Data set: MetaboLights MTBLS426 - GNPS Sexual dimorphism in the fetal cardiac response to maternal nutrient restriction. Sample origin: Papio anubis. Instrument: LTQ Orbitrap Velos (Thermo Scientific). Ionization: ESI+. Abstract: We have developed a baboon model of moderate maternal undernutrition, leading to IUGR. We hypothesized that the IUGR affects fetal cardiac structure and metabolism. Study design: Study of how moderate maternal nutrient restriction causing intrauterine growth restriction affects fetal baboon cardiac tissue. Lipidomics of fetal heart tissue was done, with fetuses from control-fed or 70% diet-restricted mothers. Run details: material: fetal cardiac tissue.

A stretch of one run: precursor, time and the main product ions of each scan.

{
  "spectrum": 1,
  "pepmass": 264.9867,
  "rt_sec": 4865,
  "m_z": [221.992, 222.977, 223.978, 224.979, 264.987],
  "int": [7, 100, 70, 28, 21]
}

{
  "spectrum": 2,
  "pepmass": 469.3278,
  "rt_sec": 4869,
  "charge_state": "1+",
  "m_z": [170.956, 185.043, 287.207, 293.357, 302.318, 317.172, 329.257, 330.316, 335.286, 337.380, 341.896, 382.332, 384.396, 395.268, 408.420, 409.432, 410.419, 411.391, 427.453, 430.490, 433.456, 439.100, 451.380, 452.556, 460.750],
  "int": [5, 8, 6, 5, 3, 4, 100, 8, 3, 4, 3, 3, 4, 3, 4, 30, 16, 12, 9, 5, 4, 6, 66, 55, 14]
}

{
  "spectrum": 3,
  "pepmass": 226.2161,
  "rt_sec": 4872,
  "m_z": [70.017, 94.046, 100.110, 110.987, 123.094, 126.078, 140.040, 141.149, 153.012, 154.181, 155.096, 156.111, 164.006, 165.917, 167.073, 169.126, 171.191, 180.132, 181.125, 184.115, 184.964, 186.120, 197.143, 198.020, 208.178, 209.163],
  "int": [8, 6, 9, 20, 40, 6, 6, 5, 15, 8, 11, 3, 4, 100, 30, 4, 8, 48, 8, 8, 24, 5, 4, 17, 69, 60]
}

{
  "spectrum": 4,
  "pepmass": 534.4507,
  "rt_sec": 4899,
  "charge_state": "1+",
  "m_z": [163.168, 175.146, 237.229, 238.301, 255.197, 264.118, 335.255, 364.145, 369.417, 398.431, 424.510, 439.346, 449.306, 452.508, 466.348, 470.755, 474.456, 475.311, 476.398, 477.260, 478.566, 479.344, 493.403, 498.441, 499.600, 516.669, 517.604, 525.778],
  "int": [5, 7, 13, 7, 8, 11, 11, 5, 9, 5, 5, 15, 13, 9, 8, 7, 33, 18, 29, 9, 7, 10, 10, 17, 8, 100, 50, 6]
}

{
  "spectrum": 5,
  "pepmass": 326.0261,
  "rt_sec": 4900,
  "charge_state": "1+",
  "m_z": [120.066, 133.071, 135.093, 138.172, 149.167, 165.108, 180.111, 181.051, 193.003, 194.131, 197.105, 214.241, 234.246, 236.196, 239.265, 245.167, 249.238, 262.241, 263.218, 265.928, 267.213, 268.160, 284.283, 289.202, 307.353, 308.267, 309.272, 319.663],
  "int": [10, 9, 13, 8, 8, 27, 7, 14, 16, 8, 19, 14, 7, 14, 8, 8, 9, 13, 18, 100, 73, 30, 19, 12, 62, 91, 48, 9]
}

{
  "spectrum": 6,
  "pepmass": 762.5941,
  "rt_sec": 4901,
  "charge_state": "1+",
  "m_z": [183.970, 185.076, 186.027, 378.386, 621.653, 638.730, 719.578, 744.375, 745.489],
  "int": [100, 13, 7, 7, 12, 4, 15, 6, 13]
}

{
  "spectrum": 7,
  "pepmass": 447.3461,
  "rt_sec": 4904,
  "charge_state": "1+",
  "m_z": [85.058, 99.031, 141.047, 148.963, 289.091, 307.161, 429.401],
  "int": [24, 23, 89, 10, 100, 44, 3]
}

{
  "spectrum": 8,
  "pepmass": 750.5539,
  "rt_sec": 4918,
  "m_z": [359.421, 361.318, 364.312, 387.433, 390.357, 392.386, 609.660, 626.720, 707.639, 732.678],
  "int": [4, 26, 26, 16, 100, 8, 13, 35, 12, 21]
}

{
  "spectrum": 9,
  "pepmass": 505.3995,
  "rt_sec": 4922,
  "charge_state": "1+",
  "m_z": [163.019, 221.053, 231.292, 280.232, 281.279, 283.033, 285.145, 323.080, 370.892, 376.715, 387.411, 389.268, 411.483, 429.171, 437.385, 446.328, 447.391, 461.357, 463.375, 469.341, 470.350, 477.711, 486.505, 487.539, 488.470, 489.327, 496.380, 497.107],
  "int": [7, 4, 4, 6, 4, 5, 11, 5, 5, 6, 10, 5, 5, 19, 5, 7, 20, 5, 5, 16, 5, 7, 11, 100, 15, 5, 11, 31]
}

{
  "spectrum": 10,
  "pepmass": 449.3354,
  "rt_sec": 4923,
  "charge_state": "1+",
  "m_z": [85.098, 99.057, 137.992, 141.181, 142.083, 149.028, 179.044, 190.214, 193.174, 288.264, 289.241, 290.225, 291.311, 307.259, 308.335, 309.316, 323.389, 365.265, 375.387, 389.310, 390.382, 391.350, 405.359, 407.203, 413.454, 431.399, 432.478, 433.193],
  "int": [13, 12, 5, 37, 37, 6, 6, 7, 7, 5, 38, 36, 42, 6, 13, 24, 4, 7, 8, 19, 13, 55, 5, 9, 19, 100, 8, 6]
}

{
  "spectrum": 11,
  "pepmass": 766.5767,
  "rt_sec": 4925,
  "m_z": [184.045, 467.560, 495.582, 521.553, 526.455, 625.694, 707.591, 723.645, 748.667, 749.658],
  "int": [42, 3, 4, 3, 4, 100, 53, 14, 4, 6]
}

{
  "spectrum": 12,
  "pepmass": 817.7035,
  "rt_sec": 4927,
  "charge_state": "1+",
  "m_z": [184.036, 185.013, 186.053, 676.738, 694.660, 743.765, 757.764, 758.676, 774.539, 799.929, 800.831],
  "int": [100, 20, 4, 10, 4, 3, 14, 52, 9, 34, 7]
}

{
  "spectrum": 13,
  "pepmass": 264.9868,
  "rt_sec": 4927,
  "m_z": [207.003, 221.992, 222.977, 223.978, 224.979, 264.987],
  "int": [4, 8, 100, 74, 28, 46]
}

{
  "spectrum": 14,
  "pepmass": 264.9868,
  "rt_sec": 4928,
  "m_z": [111.142, 125.067, 132.127, 134.109, 135.047, 137.078, 143.039, 150.185, 151.165, 163.211, 166.211, 169.027, 175.116, 177.173, 178.142, 181.037, 205.160, 207.033, 211.255, 220.230, 221.749, 223.265, 224.248, 229.215, 237.223, 246.263, 247.261, 248.156],
  "int": [6, 16, 39, 14, 10, 18, 5, 14, 31, 14, 9, 8, 9, 26, 10, 21, 27, 14, 11, 16, 7, 8, 6, 26, 13, 11, 100, 36]
}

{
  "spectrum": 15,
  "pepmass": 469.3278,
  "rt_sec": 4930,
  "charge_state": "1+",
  "m_z": [128.989, 184.952, 231.283, 268.098, 291.325, 299.174, 315.338, 329.269, 330.327, 340.339, 382.173, 384.391, 387.247, 395.283, 404.102, 409.259, 410.392, 411.304, 422.935, 425.467, 426.280, 427.516, 433.453, 447.017, 450.665, 451.424, 452.520, 461.188],
  "int": [3, 3, 5, 4, 4, 4, 7, 100, 13, 4, 4, 6, 6, 5, 4, 48, 12, 25, 6, 4, 6, 6, 11, 3, 17, 85, 86, 14]
}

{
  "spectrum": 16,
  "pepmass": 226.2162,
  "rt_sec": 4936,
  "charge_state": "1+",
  "m_z": [55.949, 94.066, 100.131, 118.099, 128.038, 136.081, 137.098, 138.115, 141.170, 156.122, 164.183, 166.151, 168.119, 169.202, 180.211, 181.153, 182.189, 184.214, 198.231, 202.912, 208.194, 209.231],
  "int": [3, 4, 17, 5, 4, 4, 5, 18, 11, 11, 3, 69, 5, 10, 7, 24, 7, 3, 11, 8, 100, 19]
}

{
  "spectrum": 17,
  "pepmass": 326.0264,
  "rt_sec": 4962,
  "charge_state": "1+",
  "m_z": [183.233, 184.972, 194.183, 200.017, 242.280, 252.071, 254.021, 263.301, 265.175, 266.133, 267.071, 268.224, 280.331, 281.215, 282.313, 283.178, 289.682, 290.317, 307.283, 308.272, 309.365],
  "int": [3, 3, 4, 4, 5, 6, 3, 4, 9, 42, 15, 9, 4, 7, 6, 4, 11, 5, 49, 100, 30]
}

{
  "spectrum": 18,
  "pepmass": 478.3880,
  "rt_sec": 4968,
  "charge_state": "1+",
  "m_z": [151.100, 176.168, 237.254, 275.320, 318.321, 337.307, 347.346, 348.089, 381.410, 391.427, 393.362, 394.322, 410.837, 415.175, 416.491, 418.266, 419.404, 420.178, 421.298, 425.476, 436.445, 442.410, 450.469, 460.427, 461.466, 462.414, 469.269, 470.008],
  "int": [6, 5, 6, 5, 5, 16, 5, 7, 5, 5, 6, 5, 6, 5, 12, 26, 16, 18, 14, 9, 10, 23, 11, 100, 61, 14, 15, 6]
}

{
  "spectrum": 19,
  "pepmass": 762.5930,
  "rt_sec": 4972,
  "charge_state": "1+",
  "m_z": [184.020, 185.019, 186.100, 385.456, 621.648, 638.732, 719.735, 744.848, 745.769],
  "int": [100, 16, 7, 3, 11, 3, 15, 7, 6]
}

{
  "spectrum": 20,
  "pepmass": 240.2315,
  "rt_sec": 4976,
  "m_z": [86.115, 89.115, 112.036, 139.138, 153.180, 154.138, 155.142, 179.013, 180.161, 181.169, 182.066, 197.018, 198.134, 199.187, 204.195, 205.244, 207.121, 212.097, 221.261, 223.177, 224.105, 235.215],
  "int": [34, 7, 7, 6, 4, 9, 10, 10, 32, 100, 65, 5, 4, 7, 6, 6, 5, 15, 5, 28, 11, 10]
}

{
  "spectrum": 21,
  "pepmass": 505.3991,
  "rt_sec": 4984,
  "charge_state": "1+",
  "m_z": [211.096, 221.093, 269.098, 277.288, 311.361, 333.276, 347.353, 411.329, 420.288, 425.191, 428.526, 429.365, 430.269, 431.470, 443.530, 444.445, 445.232, 446.330, 447.345, 459.513, 461.446, 463.522, 469.741, 482.431, 488.536, 493.542, 497.138, 497.957],
  "int": [11, 12, 11, 12, 12, 22, 16, 24, 13, 14, 13, 18, 13, 20, 11, 28, 51, 17, 83, 14, 10, 14, 31, 10, 61, 19, 100, 15]
}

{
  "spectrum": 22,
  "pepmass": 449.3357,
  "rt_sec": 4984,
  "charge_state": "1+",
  "m_z": [94.974, 96.116, 138.000, 149.023, 150.025, 153.168, 179.026, 203.096, 246.192, 261.965, 305.322, 391.231, 425.187],
  "int": [49, 40, 85, 86, 53, 41, 100, 42, 46, 40, 39, 96, 36]
}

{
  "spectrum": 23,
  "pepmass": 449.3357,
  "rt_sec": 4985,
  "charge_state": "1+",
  "m_z": [85.059, 141.129, 142.187, 143.088, 150.035, 179.049, 221.064, 226.965, 257.205, 290.195, 291.243, 309.283, 319.311, 347.303, 348.416, 350.428, 367.233, 369.366, 375.426, 389.360, 391.211, 392.724, 407.452, 413.411, 428.446, 431.439, 432.431, 440.262],
  "int": [19, 20, 26, 9, 7, 17, 5, 6, 5, 48, 31, 19, 5, 7, 6, 6, 8, 6, 5, 29, 38, 6, 6, 10, 6, 100, 20, 9]
}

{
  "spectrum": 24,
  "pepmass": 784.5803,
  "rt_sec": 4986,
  "m_z": [184.040, 579.768, 600.798, 601.704, 643.831, 724.692, 725.679, 726.702, 741.702, 766.518, 767.760],
  "int": [100, 5, 4, 18, 4, 17, 100, 5, 4, 6, 4]
}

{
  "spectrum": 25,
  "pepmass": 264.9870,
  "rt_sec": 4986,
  "m_z": [207.003, 221.993, 222.977, 223.978, 224.979, 264.987],
  "int": [4, 8, 100, 73, 30, 55]
}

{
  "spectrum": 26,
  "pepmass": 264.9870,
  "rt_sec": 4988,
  "m_z": [97.099, 109.090, 121.090, 123.104, 132.167, 133.090, 134.923, 137.037, 151.179, 165.202, 167.204, 169.066, 173.172, 177.156, 181.053, 191.165, 205.094, 206.129, 207.081, 219.252, 221.218, 229.191, 237.026, 246.148, 247.248],
  "int": [3, 4, 3, 4, 24, 13, 13, 5, 4, 3, 4, 6, 5, 9, 17, 4, 3, 5, 3, 5, 4, 11, 5, 7, 100]
}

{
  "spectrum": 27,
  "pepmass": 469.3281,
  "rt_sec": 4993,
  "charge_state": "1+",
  "m_z": [171.012, 188.942, 213.218, 223.106, 325.205, 329.266, 330.226, 351.302, 363.965, 384.179, 401.724, 409.033, 410.128, 422.400, 423.744, 427.517, 433.451, 441.660, 450.550, 451.521, 452.523, 460.454, 461.075],
  "int": [5, 4, 5, 3, 3, 100, 12, 3, 7, 6, 3, 31, 11, 4, 4, 4, 3, 5, 7, 56, 52, 4, 4]
}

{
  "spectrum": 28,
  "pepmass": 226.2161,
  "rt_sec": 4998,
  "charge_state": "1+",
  "m_z": [84.025, 86.111, 109.074, 111.116, 123.140, 126.146, 138.106, 139.060, 141.165, 150.096, 163.186, 166.068, 167.186, 180.120, 183.056, 185.038, 190.149, 192.249, 198.161, 209.192],
  "int": [4, 37, 4, 4, 5, 4, 7, 5, 5, 18, 7, 100, 25, 19, 6, 13, 5, 7, 3, 36]
}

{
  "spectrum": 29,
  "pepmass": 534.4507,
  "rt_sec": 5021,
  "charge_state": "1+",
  "m_z": [123.092, 182.047, 202.083, 270.190, 291.323, 296.228, 299.357, 359.360, 380.471, 417.479, 432.196, 447.538, 449.348, 451.102, 461.496, 474.532, 476.488, 477.342, 478.536, 492.473, 496.327, 498.792, 504.050, 516.719, 517.692, 518.562, 525.314, 526.058],
  "int": [6, 5, 7, 12, 5, 5, 5, 5, 10, 7, 5, 11, 29, 5, 13, 31, 37, 7, 5, 5, 10, 29, 6, 100, 31, 6, 13, 9]
}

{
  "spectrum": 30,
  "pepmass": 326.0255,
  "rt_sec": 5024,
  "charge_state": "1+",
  "m_z": [81.079, 94.975, 178.224, 179.079, 181.158, 197.154, 209.114, 212.159, 220.032, 222.059, 223.164, 224.164, 226.274, 238.082, 266.033, 267.199, 268.298, 269.121, 273.325, 281.222, 284.220, 289.329, 294.123, 307.328, 308.304, 309.169],
  "int": [9, 3, 5, 5, 5, 6, 6, 4, 3, 10, 7, 14, 8, 12, 98, 26, 13, 4, 5, 8, 11, 4, 7, 28, 100, 9]
}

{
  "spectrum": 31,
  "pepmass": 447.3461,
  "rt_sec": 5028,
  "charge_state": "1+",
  "m_z": [85.054, 99.093, 141.048, 148.945, 289.079, 307.172, 429.416],
  "int": [24, 17, 89, 8, 100, 40, 4]
}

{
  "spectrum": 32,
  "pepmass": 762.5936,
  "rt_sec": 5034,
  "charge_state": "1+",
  "m_z": [184.009, 184.979, 186.073, 378.413, 621.762, 719.645, 744.920, 745.771],
  "int": [100, 13, 4, 3, 8, 9, 11, 6]
}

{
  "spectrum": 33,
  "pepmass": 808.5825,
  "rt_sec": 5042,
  "m_z": [146.982, 184.073, 603.533, 625.515, 749.505, 808.581],
  "int": [26, 100, 14, 37, 20, 12]
}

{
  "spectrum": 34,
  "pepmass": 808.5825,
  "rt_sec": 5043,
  "m_z": [184.017, 537.674, 625.659, 748.755, 749.671, 750.721],
  "int": [9, 4, 24, 9, 100, 14]
}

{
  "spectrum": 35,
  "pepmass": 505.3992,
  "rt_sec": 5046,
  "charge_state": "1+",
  "m_z": [123.093, 183.210, 192.230, 265.083, 283.168, 317.165, 351.372, 361.354, 364.439, 387.361, 391.248, 401.338, 407.345, 417.428, 420.026, 425.268, 431.425, 443.342, 444.783, 445.494, 447.314, 450.210, 462.507, 477.556, 487.420, 488.391, 489.356, 496.689],
  "int": [4, 4, 7, 4, 7, 4, 5, 6, 6, 4, 5, 4, 6, 4, 5, 4, 5, 7, 8, 16, 28, 6, 4, 8, 100, 20, 4, 16]
}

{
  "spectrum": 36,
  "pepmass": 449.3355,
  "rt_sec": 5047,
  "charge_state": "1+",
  "m_z": [85.116, 99.117, 123.046, 141.082, 142.176, 143.131, 155.970, 179.041, 221.121, 275.145, 289.358, 290.215, 291.191, 295.355, 308.148, 309.291, 341.903, 375.446, 389.321, 390.255, 391.305, 407.351, 408.191, 413.305, 415.295, 419.699, 431.445, 441.443],
  "int": [26, 16, 6, 63, 37, 20, 6, 11, 5, 4, 22, 23, 41, 7, 22, 18, 6, 11, 12, 19, 36, 6, 11, 14, 5, 9, 100, 4]
}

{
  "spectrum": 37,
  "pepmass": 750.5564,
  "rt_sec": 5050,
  "m_z": [184.128, 361.282, 364.315, 365.444, 387.320, 390.310, 392.340, 609.664, 626.731, 707.597, 732.660],
  "int": [3, 25, 19, 4, 13, 100, 6, 10, 43, 12, 22]
}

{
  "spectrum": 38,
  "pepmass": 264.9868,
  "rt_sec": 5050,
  "m_z": [221.992, 222.977, 223.978, 224.979, 264.987],
  "int": [8, 100, 71, 29, 30]
}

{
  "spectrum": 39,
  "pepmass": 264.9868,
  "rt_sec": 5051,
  "m_z": [109.133, 113.058, 122.908, 132.102, 133.154, 137.128, 171.127, 177.153, 191.225, 204.176, 204.981, 207.116, 209.122, 211.149, 219.174, 223.128, 237.274, 246.304, 247.255, 248.228],
  "int": [8, 7, 3, 9, 42, 6, 4, 5, 7, 7, 6, 7, 4, 5, 7, 5, 5, 15, 100, 4]
}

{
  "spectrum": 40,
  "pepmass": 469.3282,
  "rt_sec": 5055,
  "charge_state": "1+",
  "m_z": [213.185, 301.205, 329.227, 330.311, 384.286, 385.290, 395.356, 409.377, 410.465, 411.298, 427.386, 433.432, 439.533, 450.499, 451.465, 452.508, 460.305, 461.059],
  "int": [4, 4, 100, 11, 5, 4, 8, 19, 4, 9, 8, 7, 6, 7, 48, 48, 6, 5]
}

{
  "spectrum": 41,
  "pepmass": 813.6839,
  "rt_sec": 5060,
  "m_z": [184.047, 185.126, 528.386, 673.670, 691.743, 728.859, 753.861, 754.713, 755.712, 770.887, 771.742, 795.885],
  "int": [100, 5, 6, 18, 4, 4, 9, 17, 13, 3, 13, 28]
}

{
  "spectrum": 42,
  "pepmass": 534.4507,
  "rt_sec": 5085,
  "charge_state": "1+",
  "m_z": [208.168, 249.200, 263.294, 307.366, 379.268, 416.446, 429.392, 439.504, 446.828, 448.192, 449.479, 452.554, 453.349, 458.450, 474.393, 475.289, 476.337, 488.345, 490.580, 491.370, 498.423, 499.683, 504.858, 514.187, 516.717, 517.608, 518.662, 526.089],
  "int": [9, 12, 12, 13, 7, 10, 10, 7, 10, 9, 16, 18, 12, 8, 60, 20, 7, 8, 13, 20, 8, 27, 12, 9, 100, 92, 11, 22]
}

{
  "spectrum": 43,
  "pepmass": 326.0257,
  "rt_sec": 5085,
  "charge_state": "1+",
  "m_z": [222.994, 223.978, 224.979, 266.006, 266.989],
  "int": [6, 10, 83, 37, 100]
}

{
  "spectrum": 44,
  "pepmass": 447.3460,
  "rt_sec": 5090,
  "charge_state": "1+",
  "m_z": [85.081, 99.035, 141.092, 148.954, 289.085, 307.175],
  "int": [24, 22, 78, 10, 100, 35]
}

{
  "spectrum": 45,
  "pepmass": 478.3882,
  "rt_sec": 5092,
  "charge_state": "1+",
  "m_z": [170.178, 246.177, 253.236, 256.117, 291.084, 293.291, 318.276, 365.380, 375.334, 382.183, 387.949, 393.286, 399.288, 404.472, 417.234, 418.359, 419.379, 420.423, 421.368, 433.412, 435.807, 436.671, 437.503, 443.689, 448.940, 460.435, 461.536, 469.716],
  "int": [6, 8, 5, 5, 6, 4, 5, 7, 7, 6, 4, 15, 5, 11, 10, 40, 39, 40, 18, 4, 7, 10, 8, 9, 5, 100, 47, 19]
}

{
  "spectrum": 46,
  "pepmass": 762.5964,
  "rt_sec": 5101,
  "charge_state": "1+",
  "m_z": [183.989, 185.047, 185.968, 524.461, 621.612, 622.668, 638.715, 719.627, 744.761, 745.857],
  "int": [100, 10, 5, 3, 12, 4, 4, 11, 9, 8]
}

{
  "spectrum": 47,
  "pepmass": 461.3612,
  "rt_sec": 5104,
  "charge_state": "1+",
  "m_z": [100.123, 110.847, 131.850, 132.135, 149.023, 152.944, 155.036, 179.027, 186.887, 222.977, 241.842, 255.118, 296.711, 329.794, 356.383],
  "int": [6, 7, 7, 7, 100, 8, 8, 20, 8, 11, 6, 10, 7, 7, 6]
}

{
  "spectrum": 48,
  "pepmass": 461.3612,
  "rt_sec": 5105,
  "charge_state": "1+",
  "m_z": [99.096, 141.114, 148.994, 155.130, 163.192, 193.231, 255.210, 287.240, 289.238, 303.298, 307.259, 321.294, 343.293, 346.364, 376.287, 387.430, 389.410, 401.355, 403.284, 405.119, 415.099, 418.477, 420.384, 425.521, 432.840, 443.449, 445.454, 453.275],
  "int": [40, 93, 17, 61, 4, 5, 10, 5, 100, 70, 42, 44, 5, 8, 8, 5, 4, 30, 56, 11, 6, 7, 5, 4, 4, 83, 6, 10]
}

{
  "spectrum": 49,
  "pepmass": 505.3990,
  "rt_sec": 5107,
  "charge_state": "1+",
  "m_z": [147.080, 235.132, 311.298, 355.292, 375.411, 379.375, 389.471, 391.418, 393.316, 402.175, 417.177, 423.234, 427.328, 431.252, 445.304, 446.370, 447.332, 448.410, 452.954, 455.394, 459.527, 463.466, 469.347, 487.455, 488.398, 489.324, 496.564, 497.534],
  "int": [8, 11, 10, 7, 7, 7, 7, 6, 8, 7, 7, 8, 5, 16, 34, 11, 39, 13, 5, 8, 7, 12, 7, 100, 39, 6, 15, 9]
}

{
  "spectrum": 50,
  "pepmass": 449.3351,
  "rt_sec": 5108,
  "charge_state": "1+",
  "m_z": [106.941, 118.938, 138.000, 138.182, 140.107, 141.957, 149.023, 150.027, 151.027, 179.027, 257.033, 291.184],
  "int": [33, 27, 45, 39, 33, 31, 100, 68, 32, 96, 32, 33]
}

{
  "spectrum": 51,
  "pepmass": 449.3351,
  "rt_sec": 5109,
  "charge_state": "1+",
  "m_z": [99.116, 141.086, 142.155, 179.051, 191.213, 225.231, 279.293, 285.354, 289.305, 290.328, 291.184, 309.248, 365.040, 387.672, 389.297, 390.278, 391.286, 392.467, 395.402, 413.352, 417.418, 419.404, 420.271, 421.487, 422.465, 430.666, 431.449, 433.408],
  "int": [15, 52, 21, 6, 7, 5, 7, 5, 15, 42, 32, 32, 5, 5, 45, 14, 40, 11, 7, 12, 9, 22, 5, 10, 9, 9, 100, 12]
}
